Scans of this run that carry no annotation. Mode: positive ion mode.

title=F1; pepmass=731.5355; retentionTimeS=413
89.0587: 6; 133.0850: 6; 177.1108: 3; 255.2307: 100; 256.2344: 15; 507.2758: 2; 713.5049: 5; 714.5066: 2;
731.5372: 18

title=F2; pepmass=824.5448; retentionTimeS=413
255.2316: 5; 256.2345: 3; 595.3286: 2; 596.3425: 1; 820.5949: 3; 821.6078: 2; 824.5438: 100

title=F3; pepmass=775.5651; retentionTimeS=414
89.0588: 4; 133.0838: 9; 177.1102: 2; 255.2310: 100; 256.2349: 15; 257.2372: 4; 757.5287: 5; 775.5604: 19

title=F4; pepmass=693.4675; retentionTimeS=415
691.4615: 100; 693.4673: 10

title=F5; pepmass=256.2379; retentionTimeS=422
141.1104: 23; 169.9316: 24; 214.2087: 26; 230.2465: 34; 239.1521: 30; 256.2353: 100

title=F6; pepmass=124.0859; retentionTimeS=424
83.0582: 7; 88.9498: 5; 115.9629: 6; 124.0864: 100

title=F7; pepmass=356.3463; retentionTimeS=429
75.0268: 17; 76.9976: 7; 83.0831: 8; 95.0158: 9; 137.1285: 8; 195.2176: 12; 205.1915: 9; 226.2251: 9;
313.3001: 12; 321.3213: 20; 322.3138: 15; 331.3000: 14; 332.2993: 21; 334.3033: 9; 338.3416: 100; 339.3461: 19;
354.3147: 13; 356.3425: 9

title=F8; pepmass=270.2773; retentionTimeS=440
117.1046: 9; 189.1160: 6; 228.2267: 13; 229.2295: 5; 270.2764: 100

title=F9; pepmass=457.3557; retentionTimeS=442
89.0611: 6; 177.1092: 6; 221.1406: 14; 399.2079: 6; 402.2095: 6; 436.6909: 7; 437.3568: 5; 437.7985: 5;
444.0847: 7; 455.0881: 11; 457.3506: 100

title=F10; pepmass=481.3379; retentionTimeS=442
83.0860: 8; 89.0573: 26; 107.0688: 7; 124.0779: 8; 125.1261: 7; 133.0874: 26; 162.9007: 8; 177.1094: 18;
223.0647: 5; 283.0228: 6; 283.2621: 100; 284.2632: 26; 285.2748: 12; 351.6814: 5; 355.0684: 6; 419.3173: 5;
478.3174: 5; 479.3343: 18

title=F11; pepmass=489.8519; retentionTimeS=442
85.1002: 8; 89.0581: 5; 133.0799: 6; 143.1064: 9; 171.1366: 28; 175.0989: 5; 175.1462: 6; 177.1083: 5;
188.0196: 5; 199.1659: 8; 210.1988: 5; 283.2605: 100; 284.2660: 15; 335.1761: 5; 414.7846: 6; 463.1995: 7;
471.1305: 5; 488.2674: 6

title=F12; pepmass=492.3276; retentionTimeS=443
90.0642: 9; 105.0762: 8; 116.0677: 8; 133.0847: 11; 159.0981: 7; 171.1426: 8; 178.1181: 7; 236.8999: 8;
239.2323: 11; 273.7042: 7; 283.2602: 100; 284.2486: 10; 285.2796: 11; 291.1581: 8; 429.3333: 8; 435.2950: 11;
457.2766: 9; 481.2641: 12

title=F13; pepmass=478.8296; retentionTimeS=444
89.0591: 8; 133.0848: 4; 134.0903: 5; 177.1085: 11; 178.1186: 3; 183.1780: 4; 188.0972: 5; 239.2377: 4;
240.2340: 5; 283.2620: 100; 284.2643: 15; 351.1938: 3; 400.2453: 3; 470.3230: 4; 470.8198: 4; 471.3291: 4;
474.7943: 3; 477.3267: 4

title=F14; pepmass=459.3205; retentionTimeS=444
85.0998: 4; 89.0585: 5; 102.0662: 6; 133.0856: 27; 137.1323: 9; 177.1149: 10; 188.1015: 5; 199.1225: 5;
221.1351: 9; 239.2314: 9; 240.2385: 6; 283.2230: 6; 283.2634: 100; 284.2695: 16; 285.2609: 5; 346.7635: 6;
457.2681: 8; 457.3495: 20

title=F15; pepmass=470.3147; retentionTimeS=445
89.0612: 14; 95.0890: 11; 133.0821: 24; 162.9085: 9; 177.1085: 7; 199.1278: 8; 203.1003: 7; 240.2264: 8;
249.2533: 11; 283.1770: 12; 283.2224: 7; 283.2626: 100; 284.2617: 31; 285.2729: 17; 389.3979: 8; 399.2406: 9;
449.0357: 8; 470.3149: 50

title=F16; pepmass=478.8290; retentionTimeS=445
89.0577: 4; 95.0887: 4; 109.1096: 4; 121.0988: 4; 126.0650: 3; 144.0730: 5; 177.1168: 7; 232.1289: 5;
239.2399: 5; 255.2307: 6; 256.2406: 6; 268.1804: 4; 283.2630: 100; 284.2791: 4; 348.6976: 5; 414.9491: 4;
441.2740: 4; 470.8160: 4

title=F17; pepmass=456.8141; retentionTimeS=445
83.0818: 9; 89.0408: 10; 89.0575: 24; 97.1006: 9; 133.0838: 33; 177.1113: 7; 207.0597: 8; 239.2356: 5;
240.2430: 5; 283.2635: 100; 284.2643: 14; 285.2711: 5; 311.2070: 9; 329.2426: 7; 334.3191: 8; 399.1155: 7;
437.2404: 7; 454.2932: 7

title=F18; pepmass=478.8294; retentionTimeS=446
89.0578: 15; 109.0992: 13; 125.1325: 10; 133.0846: 31; 221.1437: 7; 232.1339: 13; 239.2425: 8; 255.2310: 43;
283.2625: 100; 284.2651: 23; 333.1911: 12; 351.1958: 8; 351.2394: 8; 413.2527: 9; 441.2157: 8; 469.3123: 8;
470.8169: 19; 476.2244: 7

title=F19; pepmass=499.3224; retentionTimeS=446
81.0714: 4; 175.0919: 5; 177.1104: 6; 182.0670: 4; 199.1693: 4; 204.7791: 3; 227.0402: 3; 254.1376: 4;
261.2568: 3; 283.2646: 35; 284.2602: 10; 339.3032: 3; 349.2124: 4; 373.2566: 3; 438.2125: 4; 492.8276: 6;
497.3445: 5; 499.3246: 100

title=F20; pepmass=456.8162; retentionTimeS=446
85.0986: 15; 86.1050: 8; 89.0576: 16; 113.0568: 8; 155.0623: 11; 156.1005: 12; 166.9323: 9; 173.0954: 9;
178.9466: 8; 196.0871: 9; 204.0693: 10; 239.2370: 18; 279.1534: 9; 283.2650: 100; 284.2677: 9; 393.0697: 11;
436.3464: 9; 455.2939: 8

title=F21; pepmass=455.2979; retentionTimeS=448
83.0856: 4; 98.9801: 3; 133.0846: 8; 140.0616: 4; 221.1419: 4; 239.2320: 3; 242.1335: 3; 256.2597: 3;
275.2743: 3; 283.2657: 13; 284.2708: 3; 338.3097: 3; 396.2012: 2; 445.3414: 5; 448.3117: 6; 452.9908: 2;
453.3159: 4; 455.2983: 100

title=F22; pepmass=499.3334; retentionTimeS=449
107.0801: 6; 133.0862: 11; 135.1164: 8; 151.1517: 7; 162.9104: 5; 175.1466: 7; 205.1973: 5; 217.2062: 7;
255.2276: 5; 262.2546: 8; 313.1694: 4; 348.0011: 5; 438.2331: 4; 441.3670: 4; 497.2861: 3; 499.3270: 100

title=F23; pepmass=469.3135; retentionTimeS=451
117.0862: 3; 118.0637: 3; 118.0893: 3; 123.1162: 3; 129.0527: 2; 146.0603: 3; 189.1217: 4; 194.9999: 3;
195.1290: 3; 206.1017: 3; 231.0726: 2; 233.1656: 4; 249.1595: 3; 285.2705: 4; 322.3105: 3; 351.2081: 3;
367.1662: 3; 469.3105: 100

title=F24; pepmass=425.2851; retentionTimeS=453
79.0490: 5; 145.0822: 7; 227.1971: 6; 264.2675: 15; 381.3236: 3; 407.3374: 6; 425.2903: 100

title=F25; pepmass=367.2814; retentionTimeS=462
95.0844: 10; 113.0667: 6; 299.0533: 5; 300.8828: 9; 329.1419: 8; 367.2778: 100

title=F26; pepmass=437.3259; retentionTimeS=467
87.0419: 4; 98.9830: 23; 108.0411: 3; 185.0199: 4; 195.1192: 3; 215.0057: 2; 220.0562: 2; 241.0698: 2;
257.1915: 3; 267.1652: 3; 282.1087: 5; 321.1503: 2; 335.1249: 2; 435.2278: 6; 435.2653: 2; 437.3236: 100

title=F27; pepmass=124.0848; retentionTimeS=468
107.0579: 5; 124.0863: 100

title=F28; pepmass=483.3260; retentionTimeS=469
87.0434: 6; 117.0863: 5; 158.1076: 4; 208.1276: 5; 213.0709: 3; 252.9427: 4; 283.1718: 6; 283.2600: 6;
309.2365: 7; 311.2890: 4; 365.1805: 4; 463.4635: 3; 464.2763: 4; 466.1321: 3; 481.3498: 100; 483.3271: 46

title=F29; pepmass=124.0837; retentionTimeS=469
123.0867: 11; 124.0397: 4; 124.0641: 4; 124.0849: 100

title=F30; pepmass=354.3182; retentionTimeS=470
76.0276: 8; 81.0740: 10; 90.0357: 9; 93.0358: 8; 95.0145: 10; 113.0813: 8; 117.0735: 22; 125.1303: 17;
149.0930: 8; 265.2325: 8; 295.2784: 12; 296.2380: 8; 314.2889: 21; 331.3027: 100; 332.3058: 30; 333.3048: 8;
349.3072: 17; 354.3154: 50

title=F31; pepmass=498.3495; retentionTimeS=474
87.0414: 7; 89.0594: 28; 90.0607: 6; 102.0675: 7; 133.0838: 8; 147.1192: 8; 177.1059: 6; 311.2943: 100;
312.2934: 8; 358.1935: 6; 372.7075: 7; 373.7176: 7; 495.3186: 18; 495.5783: 6; 495.8194: 50; 496.1645: 8;
496.3265: 19; 498.3495: 30

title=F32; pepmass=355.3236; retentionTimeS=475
78.0079: 6; 85.0439: 6; 107.0896: 5; 117.0735: 14; 131.0870: 9; 147.0835: 10; 197.0777: 7; 225.1996: 6;
258.2346: 6; 313.2906: 8; 314.2933: 7; 331.2991: 100; 332.3013: 12; 333.2564: 6; 333.3213: 6; 349.3176: 11;
353.2771: 6; 355.3202: 6

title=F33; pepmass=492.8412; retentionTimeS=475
83.0834: 6; 89.0579: 16; 124.0797: 4; 131.0783: 7; 133.0850: 17; 137.1396: 5; 171.1401: 7; 199.1647: 6;
208.2150: 4; 227.1964: 9; 267.2574: 5; 268.2766: 5; 311.2941: 100; 312.2974: 28; 313.2931: 6; 378.2011: 6;
418.0728: 4; 484.3149: 4

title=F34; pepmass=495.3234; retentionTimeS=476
85.1007: 2; 89.0585: 6; 90.0630: 2; 95.0817: 2; 113.1386: 2; 133.0850: 15; 134.0852: 2; 166.0943: 3;
177.1125: 5; 221.1349: 2; 311.2318: 2; 311.2944: 60; 312.2992: 11; 313.3002: 3; 313.8937: 2; 343.2584: 2;
436.1632: 2; 495.3228: 100

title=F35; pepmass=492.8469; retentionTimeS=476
81.0697: 4; 85.1077: 4; 89.0582: 11; 107.0856: 7; 117.0949: 4; 124.0796: 4; 133.0835: 9; 171.1406: 4;
177.1100: 6; 199.1261: 5; 221.1387: 5; 311.2954: 100; 311.3749: 5; 312.2987: 16; 313.2970: 5; 351.7083: 4;
384.7267: 4; 492.8445: 5

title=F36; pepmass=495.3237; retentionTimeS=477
81.0680: 3; 89.0592: 14; 90.0623: 2; 109.1011: 2; 111.1159: 2; 127.1173: 1; 133.0851: 13; 135.1043: 2;
155.0964: 1; 177.1125: 6; 186.1192: 1; 201.1115: 1; 221.1383: 3; 311.2930: 45; 312.2974: 15; 313.2910: 2;
465.3675: 1; 495.3235: 100

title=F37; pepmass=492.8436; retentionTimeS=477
81.0685: 8; 85.1030: 8; 97.0984: 5; 111.0726: 7; 129.0525: 7; 133.0858: 12; 134.0901: 7; 165.1659: 7;
188.1061: 6; 199.1629: 7; 221.1328: 9; 245.1628: 7; 267.2724: 10; 268.2776: 7; 311.2914: 100; 312.2998: 23;
331.7719: 8; 482.5910: 11

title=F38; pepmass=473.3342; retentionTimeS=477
89.0580: 33; 97.0991: 8; 109.1020: 6; 133.0852: 18; 161.1191: 7; 175.1001: 11; 177.1078: 15; 199.1706: 6;
221.1376: 9; 227.2030: 11; 309.1854: 5; 311.2930: 100; 312.2955: 24; 314.3051: 6; 353.2157: 6; 435.3583: 5;
470.3606: 9; 471.3221: 19

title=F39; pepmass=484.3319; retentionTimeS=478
89.0608: 8; 95.0719: 3; 107.0859: 3; 111.1167: 3; 115.1123: 7; 133.0839: 8; 166.0883: 3; 188.1054: 4;
210.1148: 3; 265.1595: 3; 267.2703: 8; 268.2659: 4; 311.2942: 100; 312.2970: 18; 314.2840: 3; 437.2397: 3;
481.3399: 4; 482.2973: 3

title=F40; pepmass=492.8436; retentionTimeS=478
89.0593: 18; 97.0989: 5; 107.0817: 5; 127.1171: 7; 133.0807: 14; 157.0990: 4; 166.0877: 5; 177.1118: 20;
210.1196: 6; 221.1392: 9; 253.9844: 4; 265.1707: 5; 311.2949: 100; 312.3026: 23; 331.8435: 5; 362.7223: 6;
463.8873: 8; 481.8597: 7

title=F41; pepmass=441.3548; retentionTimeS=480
87.0409: 8; 149.0689: 7; 165.1587: 7; 221.1864: 7; 245.1064: 5; 263.2766: 7; 289.1187: 6; 311.2926: 26;
426.2739: 5; 438.2339: 5; 438.5158: 8; 441.3508: 100

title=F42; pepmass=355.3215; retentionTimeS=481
75.0248: 19; 77.0031: 27; 95.0154: 33; 103.0550: 11; 107.0504: 25; 125.1302: 13; 128.1026: 11; 131.0904: 11;
132.0883: 17; 135.0861: 11; 295.2869: 18; 313.2930: 26; 314.2966: 17; 331.1729: 13; 331.3011: 100; 332.3027: 49;
349.3109: 28; 353.1671: 11

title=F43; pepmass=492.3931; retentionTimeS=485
111.1138: 4; 163.1000: 7; 209.1051: 4; 240.1462: 4; 268.7041: 7; 283.2196: 4; 284.2611: 4; 307.7267: 7;
311.2937: 100; 312.2595: 4; 312.2965: 22; 439.8370: 4; 465.3713: 5; 489.3231: 8

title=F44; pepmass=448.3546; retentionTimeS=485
85.0615: 7; 177.1154: 16; 227.2054: 11; 311.2473: 7; 311.2926: 100; 312.2934: 19; 422.3599: 6; 445.3153: 8

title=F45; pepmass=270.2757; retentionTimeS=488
85.0981: 5; 126.1298: 5; 142.9139: 4; 198.2112: 8; 252.2657: 10; 253.2765: 4; 270.2776: 100

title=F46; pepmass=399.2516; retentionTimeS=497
85.0268: 6; 93.0310: 8; 98.9834: 10; 101.0900: 14; 115.9641: 7; 190.9000: 6; 199.0423: 6; 199.0717: 60;
255.1244: 5; 280.1523: 10; 299.1607: 100; 300.1589: 19; 301.1637: 6; 337.2214: 6; 355.0466: 5; 380.2785: 7;
397.1623: 5; 399.2565: 70

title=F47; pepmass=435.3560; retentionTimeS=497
83.0832: 6; 98.9836: 100; 99.0778: 6; 127.1039: 6; 194.9952: 4; 197.0045: 6; 198.9899: 6; 199.9910: 5;
213.0024: 7; 216.0051: 4; 229.0127: 4; 237.1490: 5; 261.9012: 7; 283.0787: 5; 311.2935: 22; 312.3031: 11;
321.1414: 5; 433.3032: 19

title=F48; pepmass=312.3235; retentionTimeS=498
93.0701: 10; 97.0645: 7; 97.1015: 12; 185.1572: 9; 241.1065: 11; 268.2894: 7; 312.3248: 100

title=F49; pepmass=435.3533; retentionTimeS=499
98.9829: 100; 116.9921: 21; 157.1243: 6; 165.0556: 7; 178.9955: 5; 180.9778: 6; 194.9926: 13; 195.9784: 6;
211.1117: 6; 211.9935: 15; 229.0058: 7; 230.0051: 8; 258.1385: 5; 267.1620: 6; 285.0941: 7; 312.3087: 8;
433.1209: 6; 433.2816: 8

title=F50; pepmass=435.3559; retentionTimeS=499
98.9830: 100; 113.1321: 7; 116.9925: 8; 134.0792: 6; 164.9824: 7; 169.1992: 6; 197.0089: 11; 198.0066: 6;
199.0115: 6; 256.2633: 8; 265.1811: 6; 267.0915: 5; 269.0394: 6; 273.2244: 8; 281.1057: 9; 341.3003: 8;
365.1758: 7; 433.3029: 20

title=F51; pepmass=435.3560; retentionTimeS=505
85.1015: 7; 98.9639: 7; 98.9839: 100; 100.9856: 9; 116.9993: 6; 133.0830: 8; 164.9822: 6; 180.9758: 12;
181.0053: 7; 197.0096: 11; 211.9926: 8; 228.2042: 6; 267.1718: 8; 268.1747: 7; 270.1564: 6; 281.0966: 7;
289.1341: 6; 433.2922: 20

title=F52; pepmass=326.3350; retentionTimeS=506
133.0824: 22; 144.1324: 30; 179.0908: 17; 218.0448: 19; 246.1039: 17; 284.2961: 100; 289.1802: 19; 291.2649: 14;
303.2737: 23

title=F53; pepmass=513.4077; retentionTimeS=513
88.1113: 3; 117.0891: 9; 171.0102: 4; 195.0780: 4; 233.1762: 3; 252.2027: 3; 255.0802: 3; 256.2576: 8;
283.2588: 3; 315.1919: 3; 321.3041: 4; 324.7677: 4; 368.3730: 4; 429.6856: 3; 456.0406: 4; 465.1205: 3;
511.3620: 38; 513.4124: 100

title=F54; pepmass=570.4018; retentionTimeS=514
81.0294: 33; 101.0942: 17; 115.1122: 28; 186.0817: 18; 212.2324: 18; 214.1521: 34; 243.1777: 25; 282.2754: 29;
298.7368: 19; 311.3266: 23; 349.2603: 21; 382.2704: 19; 399.8812: 20; 469.8266: 19; 500.8164: 17; 550.5067: 22;
568.5786: 24; 570.4017: 100

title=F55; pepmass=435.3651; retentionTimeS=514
98.9836: 100; 115.0707: 7; 116.9932: 9; 127.1078: 8; 152.1529: 9; 180.0062: 7; 180.9752: 7; 180.9981: 8;
194.9885: 16; 196.0001: 8; 198.9904: 7; 199.1433: 9; 214.9973: 13; 228.9977: 13; 267.0952: 10; 281.0967: 12;
318.0844: 9; 433.2981: 16

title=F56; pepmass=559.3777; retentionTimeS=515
99.0799: 16; 117.0888: 16; 118.0953: 6; 159.1342: 7; 167.0132: 7; 173.1514: 9; 175.1360: 18; 176.1367: 7;
184.0721: 6; 199.1296: 8; 252.2659: 6; 302.8179: 6; 311.2971: 8; 351.2591: 7; 352.7962: 8; 504.3274: 7;
557.4349: 100; 559.3840: 51

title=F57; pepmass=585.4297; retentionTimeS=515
87.0447: 15; 227.1981: 15; 229.1528: 7; 250.9463: 10; 373.9711: 6; 435.7798: 6; 468.7180: 7; 526.3976: 7;
558.0275: 21; 559.0120: 6; 582.3013: 6; 582.3972: 58; 582.4673: 6; 582.8748: 26; 583.3791: 7; 583.5489: 7;
583.9001: 10; 585.4355: 100

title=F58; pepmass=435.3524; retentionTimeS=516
85.0977: 7; 98.9835: 100; 116.9948: 25; 164.9866: 4; 184.9730: 4; 194.9918: 6; 195.9976: 6; 197.0118: 7;
198.9952: 10; 199.1568: 5; 213.0060: 7; 228.9985: 5; 232.0291: 8; 267.0923: 5; 269.0810: 4; 283.0769: 5;
433.2350: 4; 433.2935: 20

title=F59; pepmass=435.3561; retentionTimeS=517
98.9827: 100; 116.9955: 18; 178.9940: 15; 180.9716: 9; 182.9967: 6; 195.0020: 19; 196.9728: 5; 197.0097: 14;
198.9587: 6; 199.0108: 8; 213.0146: 12; 214.9860: 20; 215.9845: 5; 228.9944: 5; 321.1255: 8; 421.3253: 6;
424.8755: 5; 433.3052: 24

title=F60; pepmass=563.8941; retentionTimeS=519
87.0425: 21; 99.0800: 12; 133.0831: 19; 140.0721: 13; 146.0827: 12; 155.0721: 12; 182.1183: 12; 227.2000: 100;
228.1976: 10; 229.2104: 10; 282.2774: 19; 310.3054: 49; 314.9798: 12; 515.3082: 15; 523.5026: 12; 560.3833: 29;
561.3331: 45; 562.3270: 31

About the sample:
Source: Homo sapiens
Instrument: maXis impact HD
Material: stool (fecal swab)
Method: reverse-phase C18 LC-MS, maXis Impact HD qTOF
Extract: 90% ethanol-water
Dataset: American Gut Phase 1 - Metabolomics
Repository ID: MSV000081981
